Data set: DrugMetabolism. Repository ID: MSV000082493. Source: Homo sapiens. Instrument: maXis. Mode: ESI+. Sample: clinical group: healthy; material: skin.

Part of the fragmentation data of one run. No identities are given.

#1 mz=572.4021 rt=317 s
mz, int
81.025, 0.51
117.087, 0.39
157.100, 0.34
175.131, 0.38
186.124, 0.37
215.148, 0.25
273.188, 0.24
569.355, 1.00
569.404, 0.62
569.859, 0.96

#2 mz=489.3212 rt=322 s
mz, int
85.094, 0.07
121.096, 0.08
227.177, 0.06
271.923, 0.06
413.323, 0.11
429.336, 0.07
486.352, 0.08
487.308, 0.61
487.365, 0.58
489.324, 1.00

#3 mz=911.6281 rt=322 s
mz, int
134.095, 0.02
907.554, 0.06
907.608, 0.07
907.687, 0.04
908.594, 0.04
908.636, 0.09
908.829, 0.03
909.567, 0.09
909.656, 0.03
911.626, 1.00

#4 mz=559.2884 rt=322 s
mz, int
163.106, 0.03
233.138, 0.05
247.169, 0.03
325.201, 0.04
521.390, 0.03
556.361, 0.03
556.395, 0.05
557.355, 0.10
557.407, 0.09
559.289, 1.00

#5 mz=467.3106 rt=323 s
mz, int
134.093, 0.12
138.069, 0.08
149.061, 0.10
247.191, 0.07
361.290, 0.07
432.342, 0.07
449.396, 0.07
464.304, 0.07
465.317, 0.17
467.308, 1.00

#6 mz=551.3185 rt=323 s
mz, int
193.110, 0.02
280.190, 0.01
298.339, 0.01
449.257, 0.04
477.245, 0.06
495.251, 0.03
548.394, 0.02
549.308, 0.06
549.385, 0.03
551.319, 1.00

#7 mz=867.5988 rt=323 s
mz, int
117.088, 0.02
551.319, 0.22
552.323, 0.07
863.550, 0.03
863.598, 0.02
864.605, 0.06
865.260, 0.02
865.526, 0.03
865.629, 0.05
867.598, 1.00

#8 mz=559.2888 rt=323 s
mz, int
87.036, 0.03
134.089, 0.02
153.105, 0.03
233.175, 0.05
369.198, 0.04
399.285, 0.02
423.353, 0.03
556.417, 0.03
557.362, 0.17
559.288, 1.00

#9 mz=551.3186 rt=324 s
mz, int
337.098, 0.02
449.247, 0.01
477.249, 0.04
535.391, 0.02
535.653, 0.01
548.359, 0.04
549.305, 0.09
549.380, 0.05
549.422, 0.02
551.320, 1.00

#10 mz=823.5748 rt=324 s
mz, int
819.495, 0.04
819.567, 0.02
819.631, 0.03
819.920, 0.01
820.484, 0.01
820.579, 0.03
820.638, 0.01
821.525, 0.02
821.584, 0.02
823.574, 1.00

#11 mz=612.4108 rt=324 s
mz, int
203.010, 0.04
215.135, 0.05
575.454, 0.04
596.436, 0.04
609.411, 0.15
609.463, 0.06
610.335, 0.07
610.421, 0.05
610.466, 0.03
612.413, 1.00

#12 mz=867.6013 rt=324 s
mz, int
365.135, 0.17
551.318, 0.53
553.326, 0.13
559.300, 0.15
863.596, 0.32
864.533, 0.37
864.603, 0.36
865.546, 0.17
865.610, 0.23
867.601, 1.00

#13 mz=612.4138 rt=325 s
mz, int
100.074, 0.02
233.176, 0.03
283.267, 0.04
302.224, 0.03
465.953, 0.03
609.392, 0.07
609.426, 0.09
610.341, 0.02
610.435, 0.07
612.412, 1.00

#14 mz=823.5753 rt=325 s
mz, int
337.101, 0.06
365.133, 0.07
819.503, 0.11
819.550, 0.20
820.542, 0.14
820.583, 0.23
821.453, 0.10
821.551, 0.14
821.763, 0.06
823.576, 1.00

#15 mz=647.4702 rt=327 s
mz, int
177.120, 0.01
337.105, 0.11
338.117, 0.01
527.394, 0.01
567.386, 0.01
644.462, 0.02
645.387, 0.01
645.425, 0.02
645.491, 0.01
647.471, 1.00

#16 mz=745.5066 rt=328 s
mz, int
87.040, 0.02
226.094, 0.01
242.158, 0.01
249.250, 0.01
335.216, 0.01
547.339, 0.01
742.516, 0.04
743.413, 0.01
743.479, 0.06
745.506, 1.00

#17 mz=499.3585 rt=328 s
mz, int
189.107, 0.01
190.116, 0.02
225.117, 0.02
267.060, 0.01
313.271, 0.03
428.031, 0.02
496.358, 0.02
497.360, 0.12
497.821, 0.02
499.363, 1.00

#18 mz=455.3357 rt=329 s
mz, int
125.099, 0.01
127.112, 0.01
191.178, 0.02
219.171, 0.02
331.313, 0.01
437.342, 0.04
438.344, 0.02
452.317, 0.01
453.332, 0.10
455.337, 1.00

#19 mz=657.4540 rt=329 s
mz, int
131.066, 0.01
168.114, 0.01
321.184, 0.01
375.198, 0.01
579.341, 0.01
581.309, 0.01
641.480, 0.01
654.382, 0.01
655.420, 0.03
657.456, 1.00

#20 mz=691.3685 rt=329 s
mz, int
221.141, 0.01
571.413, 0.03
661.389, 0.01
687.490, 0.03
688.394, 0.01
688.435, 0.01
688.489, 0.03
689.331, 0.01
689.486, 0.03
691.367, 1.00

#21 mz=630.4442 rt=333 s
mz, int
117.088, 0.60
157.100, 0.28
175.131, 0.78
186.121, 1.00
215.141, 0.65
233.171, 0.26
244.166, 0.47
302.209, 0.23
505.328, 0.22
627.450, 0.35

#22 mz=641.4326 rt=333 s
mz, int
117.086, 0.03
175.129, 0.03
325.198, 0.02
337.109, 0.07
638.411, 0.04
638.525, 0.02
639.440, 0.06
639.491, 0.02
639.613, 0.03
641.433, 1.00

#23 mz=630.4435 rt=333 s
mz, int
117.085, 0.39
175.133, 0.30
186.124, 1.00
215.144, 0.41
233.172, 0.23
244.165, 0.40
273.185, 0.29
447.290, 0.20
505.330, 0.20
628.437, 0.28

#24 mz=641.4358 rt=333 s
mz, int
117.089, 0.03
186.122, 0.02
325.191, 0.03
337.105, 0.04
638.354, 0.03
638.438, 0.02
638.521, 0.03
639.443, 0.07
639.553, 0.02
641.433, 1.00

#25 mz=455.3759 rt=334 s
mz, int
149.062, 0.11
175.098, 0.10
189.162, 0.13
229.194, 0.13
293.284, 0.11
435.330, 0.22
436.327, 0.11
453.285, 0.38
453.360, 0.25
455.372, 1.00

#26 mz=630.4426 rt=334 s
mz, int
81.025, 0.47
117.087, 1.00
157.099, 0.51
186.122, 0.98
215.144, 0.91
233.178, 0.57
244.163, 0.35
425.344, 0.34
505.341, 0.40
627.450, 0.66

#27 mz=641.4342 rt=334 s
mz, int
282.294, 0.03
337.104, 0.05
343.246, 0.03
423.190, 0.03
623.436, 0.03
638.414, 0.04
638.502, 0.03
638.533, 0.03
639.455, 0.05
641.435, 1.00

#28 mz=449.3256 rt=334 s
mz, int
111.076, 0.04
202.132, 0.03
271.205, 0.03
291.268, 0.03
405.370, 0.03
411.363, 0.04
429.303, 0.03
429.377, 0.03
447.348, 0.08
449.323, 1.00

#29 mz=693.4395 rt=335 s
mz, int
171.089, 0.10
227.126, 0.11
337.106, 0.29
366.140, 0.10
425.380, 0.15
690.399, 0.21
690.508, 0.20
691.366, 0.34
691.473, 0.33
693.443, 1.00

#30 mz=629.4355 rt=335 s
mz, int
115.071, 0.25
155.094, 0.11
185.113, 0.33
186.119, 0.16
214.133, 0.23
243.156, 0.12
244.164, 0.18
311.300, 0.18
627.400, 1.00
627.900, 0.88

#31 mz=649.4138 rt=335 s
mz, int
311.294, 0.03
312.300, 0.03
337.105, 1.00
338.108, 0.18
550.369, 0.03
646.436, 0.03
647.374, 0.04
647.425, 0.04
647.461, 0.07
649.411, 0.36

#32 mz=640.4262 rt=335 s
mz, int
311.294, 0.17
325.196, 0.08
326.204, 0.08
337.108, 0.11
637.449, 0.18
637.483, 0.14
638.408, 0.08
638.452, 0.09
638.518, 0.13
640.428, 1.00

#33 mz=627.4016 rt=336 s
mz, int
115.071, 0.14
185.112, 0.16
214.135, 0.14
387.239, 0.17
624.030, 0.91
624.482, 0.31
625.038, 0.30
625.439, 0.20
625.497, 0.13
627.403, 1.00

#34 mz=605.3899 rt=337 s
mz, int
108.076, 0.10
143.086, 0.10
311.292, 0.15
411.357, 0.07
425.359, 0.09
510.001, 0.09
602.424, 0.12
603.422, 0.26
603.488, 0.10
605.390, 1.00

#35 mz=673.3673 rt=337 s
mz, int
162.912, 0.12
173.131, 0.09
407.209, 0.11
485.342, 0.12
669.462, 0.10
670.459, 0.75
670.531, 0.12
670.955, 0.67
671.463, 0.67
673.365, 1.00

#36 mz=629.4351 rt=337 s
mz, int
115.070, 0.15
185.122, 0.22
214.135, 0.20
243.155, 0.27
429.342, 0.12
441.274, 0.12
626.412, 1.00
626.918, 0.47
627.414, 0.92
627.897, 0.31

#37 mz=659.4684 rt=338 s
mz, int
117.087, 0.71
175.125, 0.48
215.141, 0.51
244.158, 0.40
302.206, 0.48
379.134, 0.44
656.474, 0.35
657.445, 0.56
657.494, 1.00
659.465, 0.78

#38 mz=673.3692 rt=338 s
mz, int
331.219, 0.04
365.136, 0.11
397.253, 0.05
407.199, 0.06
670.455, 1.00
670.765, 0.08
670.958, 0.79
671.398, 0.08
671.459, 0.50
673.377, 0.52

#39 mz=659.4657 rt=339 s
mz, int
81.026, 0.34
117.087, 0.87
175.130, 0.32
186.122, 1.00
215.143, 0.45
244.163, 0.32
273.187, 0.29
656.458, 0.50
657.436, 0.31
657.480, 0.67

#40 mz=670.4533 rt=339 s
mz, int
123.118, 0.02
273.173, 0.03
385.238, 0.03
405.239, 0.03
666.690, 0.03
667.386, 0.05
667.460, 0.12
667.511, 0.10
668.514, 0.12
670.455, 1.00

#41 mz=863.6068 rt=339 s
mz, int
475.304, 0.03
477.341, 0.03
525.293, 0.03
859.571, 0.04
859.625, 0.07
860.561, 0.05
861.507, 0.04
861.597, 0.07
862.029, 0.03
863.605, 1.00

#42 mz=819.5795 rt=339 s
mz, int
89.056, 0.02
234.941, 0.02
267.120, 0.02
505.346, 0.02
505.378, 0.02
815.547, 0.02
815.621, 0.02
816.541, 0.02
817.558, 0.06
819.580, 1.00

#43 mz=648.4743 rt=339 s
mz, int
108.083, 0.14
117.088, 0.23
166.126, 0.08
175.130, 0.15
204.152, 0.10
233.174, 0.17
337.104, 1.00
338.113, 0.14
645.457, 0.13
645.492, 0.12

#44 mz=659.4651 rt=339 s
mz, int
117.090, 0.66
175.130, 0.49
186.122, 1.00
215.145, 0.70
227.128, 0.40
233.173, 0.49
244.165, 0.91
273.187, 0.46
505.337, 0.44
657.477, 0.47

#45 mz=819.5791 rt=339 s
mz, int
117.090, 0.02
365.134, 0.02
476.352, 0.02
768.506, 0.02
773.570, 0.02
801.553, 0.02
815.535, 0.02
816.565, 0.04
817.564, 0.08
819.578, 1.00

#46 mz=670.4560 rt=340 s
mz, int
175.133, 0.02
365.143, 0.03
401.239, 0.02
506.350, 0.02
618.942, 0.02
667.493, 0.08
668.381, 0.03
668.460, 0.03
668.532, 0.04
670.457, 1.00

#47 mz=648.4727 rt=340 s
mz, int
108.082, 0.11
117.086, 0.26
137.105, 0.09
166.123, 0.09
175.129, 0.21
204.154, 0.16
233.178, 0.18
337.106, 1.00
338.104, 0.13
645.478, 0.13

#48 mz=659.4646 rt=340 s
mz, int
117.088, 0.66
157.101, 0.44
175.133, 0.29
186.123, 1.00
215.143, 0.41
244.165, 0.40
389.251, 0.35
447.296, 0.27
621.418, 0.26
657.473, 0.33

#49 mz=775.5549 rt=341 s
mz, int
157.120, 0.01
289.193, 0.01
337.104, 0.03
447.304, 0.01
771.499, 0.02
772.528, 0.01
772.608, 0.01
773.523, 0.04
773.570, 0.03
775.553, 1.00

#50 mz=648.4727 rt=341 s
mz, int
108.080, 0.18
115.070, 0.10
117.087, 0.14
166.126, 0.11
175.131, 0.10
233.175, 0.09
337.106, 1.00
338.106, 0.20
645.491, 0.15
646.493, 0.14

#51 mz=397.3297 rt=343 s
mz, int
95.080, 0.06
115.072, 0.04
123.112, 0.04
147.113, 0.04
161.125, 0.05
210.234, 0.03
337.099, 0.06
395.335, 0.04
395.367, 0.22
397.328, 1.00

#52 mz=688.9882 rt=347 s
mz, int
117.086, 0.60
175.131, 0.83
186.122, 1.00
215.142, 0.42
233.173, 0.62
244.166, 0.57
389.250, 0.46
505.340, 0.35
622.415, 0.37
687.454, 0.81

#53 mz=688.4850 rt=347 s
mz, int
117.086, 0.25
175.130, 0.24
186.123, 0.51
215.145, 0.39
233.174, 0.31
244.166, 0.46
389.252, 0.26
685.478, 0.28
686.452, 1.00
686.950, 0.69

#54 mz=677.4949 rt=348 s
mz, int
108.083, 0.42
117.087, 0.83
137.104, 0.35
175.131, 0.68
204.149, 0.24
233.175, 0.56
337.106, 0.45
365.137, 1.00
366.142, 0.26
675.453, 0.25

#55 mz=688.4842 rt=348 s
mz, int
81.026, 0.12
117.087, 0.21
186.122, 0.32
215.143, 0.15
233.173, 0.12
244.167, 0.20
273.186, 0.16
389.252, 0.13
686.448, 1.00
686.952, 0.63

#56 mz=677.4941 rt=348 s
mz, int
108.083, 0.18
115.073, 0.18
117.087, 0.38
137.103, 0.22
175.131, 0.60
204.153, 0.27
233.174, 0.39
337.104, 0.42
365.135, 1.00
366.138, 0.20

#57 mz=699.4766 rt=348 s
mz, int
215.145, 0.01
244.165, 0.01
293.209, 0.01
302.207, 0.01
337.104, 0.01
696.429, 0.03
696.927, 0.02
696.988, 0.02
697.457, 0.02
699.477, 1.00

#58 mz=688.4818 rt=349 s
mz, int
117.089, 0.37
157.100, 0.29
175.129, 0.35
186.122, 0.63
215.145, 0.31
244.163, 0.32
447.293, 0.25
505.345, 0.23
686.447, 1.00
686.953, 0.76

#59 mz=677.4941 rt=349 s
mz, int
108.082, 0.59
115.072, 0.20
117.088, 0.44
137.102, 0.31
166.125, 0.22
175.131, 0.73
204.152, 0.17
233.172, 0.33
337.105, 0.47
365.135, 1.00

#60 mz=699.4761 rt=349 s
mz, int
103.068, 0.02
117.085, 0.02
337.097, 0.02
695.977, 0.02
696.420, 0.04
696.461, 0.02
696.923, 0.03
697.485, 0.03
697.520, 0.02
699.477, 1.00

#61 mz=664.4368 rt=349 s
mz, int
89.053, 0.06
99.076, 0.04
211.156, 0.03
323.080, 0.03
401.289, 0.09
661.416, 0.08
661.516, 0.04
661.966, 0.06
662.452, 0.20
664.438, 1.00

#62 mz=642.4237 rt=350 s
mz, int
101.058, 0.05
133.082, 0.03
177.110, 0.05
291.195, 0.04
325.193, 0.04
625.468, 0.03
639.438, 0.05
639.940, 0.05
640.456, 0.04
642.424, 1.00

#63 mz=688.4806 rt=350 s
mz, int
81.027, 0.67
115.071, 0.56
117.087, 1.00
185.112, 0.47
186.122, 0.87
215.144, 0.73
233.174, 0.53
685.483, 0.50
686.450, 0.73
686.947, 0.63

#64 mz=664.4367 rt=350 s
mz, int
89.056, 0.09
137.106, 0.09
175.129, 0.10
365.137, 0.13
401.288, 0.07
445.326, 0.07
661.451, 0.10
661.503, 0.14
662.443, 0.21
664.438, 1.00

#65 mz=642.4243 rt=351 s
mz, int
166.091, 0.08
299.060, 0.06
325.200, 0.15
337.104, 0.09
421.352, 0.06
639.406, 0.07
639.470, 0.15
640.404, 0.12
640.447, 0.08
642.424, 1.00

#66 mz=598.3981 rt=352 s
mz, int
85.096, 0.04
133.083, 0.02
177.108, 0.03
301.227, 0.02
443.332, 0.03
578.519, 0.02
595.450, 0.03
595.496, 0.02
596.428, 0.03
598.397, 1.00

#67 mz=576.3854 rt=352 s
mz, int
144.074, 0.03
177.112, 0.07
261.112, 0.05
281.245, 0.03
299.254, 0.03
337.107, 0.06
437.229, 0.05
573.392, 0.03
574.414, 0.04
576.385, 1.00

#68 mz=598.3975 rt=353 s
mz, int
133.065, 0.06
133.086, 0.06
197.077, 0.06
273.187, 0.07
327.087, 0.06
595.364, 0.08
595.440, 0.06
595.918, 0.05
596.427, 0.07
598.402, 1.00

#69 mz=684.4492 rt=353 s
mz, int
297.027, 0.10
315.036, 0.13
367.139, 0.10
371.097, 0.10
423.355, 0.10
681.440, 0.10
681.558, 0.12
682.518, 0.15
682.576, 0.10
684.452, 1.00

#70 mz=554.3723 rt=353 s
mz, int
177.108, 0.03
188.104, 0.04
189.107, 0.05
277.219, 0.05
295.229, 0.07
551.630, 0.49
551.891, 0.04
552.391, 0.04
552.635, 0.12
554.374, 1.00

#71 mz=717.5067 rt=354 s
mz, int
81.025, 0.48
117.087, 0.85
157.126, 0.45
175.130, 0.41
186.124, 0.71
206.143, 0.42
215.144, 1.00
244.166, 0.67
273.187, 0.65
715.544, 0.51

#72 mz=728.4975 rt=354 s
mz, int
117.086, 0.04
186.123, 0.03
233.173, 0.04
337.105, 0.22
338.104, 0.05
725.475, 0.04
725.559, 0.04
726.488, 0.03
726.529, 0.05
728.497, 1.00

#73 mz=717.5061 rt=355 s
mz, int
117.088, 0.70
175.131, 0.46
186.122, 1.00
215.145, 0.77
244.164, 0.74
273.188, 0.48
389.251, 0.42
447.294, 0.63
505.332, 0.37
679.461, 0.39

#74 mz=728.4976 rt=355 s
mz, int
117.087, 0.03
186.123, 0.02
244.167, 0.02
273.185, 0.02
337.106, 0.05
389.245, 0.02
725.464, 0.02
726.021, 0.04
726.527, 0.03
728.496, 1.00

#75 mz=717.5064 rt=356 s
mz, int
81.026, 0.37
117.087, 0.91
157.103, 0.42
175.130, 0.51
186.122, 1.00
215.144, 0.73
244.164, 0.77
273.188, 0.68
447.294, 0.52
505.343, 0.39

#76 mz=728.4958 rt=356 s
mz, int
115.072, 0.02
166.124, 0.02
244.168, 0.01
273.179, 0.02
337.098, 0.01
447.302, 0.02
621.425, 0.01
725.521, 0.02
726.498, 0.02
728.497, 1.00

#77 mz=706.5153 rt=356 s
mz, int
108.082, 0.27
117.088, 0.42
137.103, 0.47
166.124, 0.32
175.132, 1.00
204.155, 0.35
233.174, 0.76
262.195, 0.32
291.218, 0.35
365.137, 0.51

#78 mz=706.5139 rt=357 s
mz, int
108.082, 0.44
115.072, 0.29
117.087, 0.81
137.105, 0.56
166.125, 0.57
175.131, 1.00
204.152, 0.54
233.175, 0.76
291.215, 0.29
365.138, 0.53

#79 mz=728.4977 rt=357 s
mz, int
108.081, 0.02
117.088, 0.04
175.128, 0.02
215.145, 0.02
273.187, 0.02
725.460, 0.02
725.506, 0.02
725.546, 0.02
726.517, 0.03
728.497, 1.00

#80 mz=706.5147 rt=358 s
mz, int
108.082, 0.68
115.072, 0.28
117.087, 0.84
137.105, 0.56
157.120, 0.34
175.133, 0.98
204.150, 0.35
233.173, 1.00
291.220, 0.26
365.133, 0.67

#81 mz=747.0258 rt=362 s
mz, int
186.121, 0.30
215.146, 0.54
244.164, 0.46
273.189, 0.58
389.257, 0.30
447.302, 0.31
505.334, 0.30
744.846, 0.55
745.177, 0.92
745.514, 1.00

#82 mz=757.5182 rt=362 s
mz, int
117.088, 0.05
175.132, 0.04
287.164, 0.02
313.230, 0.03
753.490, 0.13
754.487, 0.19
755.043, 0.04
755.509, 0.08
755.560, 0.03
757.517, 1.00

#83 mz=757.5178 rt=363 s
mz, int
99.076, 0.03
233.170, 0.02
445.314, 0.02
753.488, 0.11
754.491, 0.17
754.557, 0.02
755.044, 0.02
755.497, 0.07
755.553, 0.06
757.519, 1.00

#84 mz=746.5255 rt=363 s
mz, int
117.089, 0.45
175.130, 0.44
186.123, 1.00
215.145, 0.52
244.166, 0.86
389.254, 0.37
447.289, 0.49
563.377, 0.38
621.421, 0.54
744.845, 0.66

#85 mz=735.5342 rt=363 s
mz, int
108.084, 0.60
115.072, 0.31
117.088, 0.76
137.105, 0.40
157.120, 0.32
166.125, 0.44
175.131, 1.00
233.177, 0.83
262.197, 0.46
291.220, 0.40

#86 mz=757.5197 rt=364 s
mz, int
117.087, 0.02
323.081, 0.02
445.243, 0.02
563.380, 0.02
753.490, 0.08
754.493, 0.13
755.030, 0.03
755.499, 0.06
755.550, 0.05
757.519, 1.00

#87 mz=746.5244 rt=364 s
mz, int
117.087, 0.66
157.100, 0.66
186.124, 0.69
215.145, 0.67
244.164, 1.00
273.186, 0.54
302.206, 0.57
447.295, 0.57
505.332, 0.60
744.845, 0.75

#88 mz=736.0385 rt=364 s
mz, int
108.083, 0.72
115.070, 0.50
117.088, 0.94
137.104, 0.68
166.124, 0.67
175.131, 1.00
204.154, 0.38
233.175, 0.89
262.195, 0.27
291.218, 0.26

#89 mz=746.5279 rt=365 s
mz, int
117.088, 0.61
175.134, 0.50
186.123, 1.00
215.144, 0.86
244.169, 0.53
273.187, 0.84
302.206, 0.48
447.293, 0.54
505.333, 0.53
744.847, 0.53

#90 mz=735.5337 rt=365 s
mz, int
87.039, 0.32
108.081, 0.88
115.071, 0.38
117.088, 0.92
137.105, 0.60
175.130, 0.95
204.152, 0.67
233.176, 1.00
262.194, 0.56
291.215, 0.35

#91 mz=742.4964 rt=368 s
mz, int
117.089, 0.11
186.123, 0.13
215.146, 0.13
244.168, 0.14
267.179, 0.10
299.057, 0.13
739.566, 0.15
740.471, 0.09
740.548, 0.11
742.493, 1.00

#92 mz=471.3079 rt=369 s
mz, int
215.085, 0.14
225.075, 0.08
236.993, 0.09
284.949, 0.08
301.103, 0.11
321.138, 0.08
427.304, 0.08
439.224, 0.10
469.386, 0.42
471.311, 1.00

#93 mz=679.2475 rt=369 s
mz, int
337.104, 0.60
338.106, 0.14
365.136, 1.00
366.140, 0.26
367.143, 0.03
368.145, 0.03
676.449, 0.04
676.521, 0.03
677.450, 0.04
677.497, 0.03

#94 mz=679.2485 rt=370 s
mz, int
235.137, 0.03
237.101, 0.03
262.191, 0.02
337.104, 0.40
338.106, 0.11
365.137, 1.00
366.140, 0.23
367.145, 0.08
677.490, 0.09
677.575, 0.02

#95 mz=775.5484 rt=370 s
mz, int
117.087, 0.57
175.134, 0.71
186.122, 1.00
215.141, 0.97
233.172, 0.54
244.164, 0.61
273.188, 0.88
331.225, 0.63
773.562, 0.67
775.537, 0.70

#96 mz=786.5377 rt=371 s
mz, int
103.071, 0.03
365.135, 0.06
783.526, 0.08
783.569, 0.07
783.875, 0.18
784.206, 0.11
784.568, 0.08
784.824, 0.03
784.878, 0.04
786.540, 1.00

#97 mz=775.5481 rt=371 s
mz, int
81.025, 0.39
117.087, 0.99
175.131, 1.00
186.123, 0.82
215.143, 0.67
244.164, 0.78
273.184, 0.78
302.207, 0.53
389.253, 0.54
737.503, 0.38

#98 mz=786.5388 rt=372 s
mz, int
365.138, 0.04
588.537, 0.03
783.531, 0.16
783.592, 0.05
783.869, 0.08
784.066, 0.06
784.214, 0.05
784.535, 0.05
784.582, 0.05
786.542, 1.00

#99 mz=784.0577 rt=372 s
mz, int
175.132, 0.33
186.122, 0.24
365.139, 1.00
570.512, 0.28
588.544, 0.27
679.458, 0.36
750.596, 0.40
781.574, 0.27
781.613, 0.29
782.064, 0.27

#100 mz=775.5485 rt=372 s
mz, int
117.088, 0.52
157.121, 0.28
175.132, 0.55
186.122, 0.69
215.142, 0.59
244.165, 0.67
273.187, 1.00
302.206, 0.39
505.336, 0.33
563.384, 0.37
